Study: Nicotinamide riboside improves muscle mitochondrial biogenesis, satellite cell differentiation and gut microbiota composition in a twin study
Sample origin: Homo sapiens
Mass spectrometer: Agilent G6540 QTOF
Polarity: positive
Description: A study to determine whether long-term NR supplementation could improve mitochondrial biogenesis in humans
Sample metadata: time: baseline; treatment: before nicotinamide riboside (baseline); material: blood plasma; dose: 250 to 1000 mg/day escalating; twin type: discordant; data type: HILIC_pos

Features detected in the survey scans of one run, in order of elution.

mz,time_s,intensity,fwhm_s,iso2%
483.408,516,4.3e2,24,-
512.416,516,8.9e2,9,-
358.094,516,3.9e2,12,-
350.325,517,7.5e2,8,-
129.102,517,6.6e2,10,-
364.341,518,5.7e2,10,-
428.337,518,5.6e2,28,-
239.146,518,4.2e2,8,-
1229.000,518,3.8e2,7,-
708.511,518,6.3e2,8,-
395.356,518,4.6e2,12,-
225.128,518,4.6e2,3,-
177.959,519,9.1e2,8,-
227.176,519,6.1e2,9,-
336.320,519,5.7e2,5,-
244.193,519,6.9e2,5,-
199.131,520,5.0e2,9,-
266.222,520,4.4e2,23,-
136.931,521,6.0e2,10,-
272.230,521,4.5e2,10,-
157.170,521,3.7e2,10,-
279.159,522,5.9e2,12,-
527.438,522,3.7e2,11,-
675.673,522,4.5e2,28,-
157.133,522,4.4e2,33,-
382.379,523,1.1e3,29,-
237.234,523,5.4e2,34,-
214.917,524,4.5e2,12,-
165.112,524,4.1e2,20,-
384.402,524,7.1e2,10,-
288.290,525,1.4e3,18,-
137.069,525,5.0e2,7,-
271.917,525,4.3e2,15,-
243.288,525,4.1e2,19,-
204.917,525,3.8e2,6,-
350.329,526,6.0e2,4,-
584.471,526,4.2e2,12,-
214.254,527,4.0e2,5,-
225.130,527,7.0e2,7,-
222.114,528,8.0e2,6,-
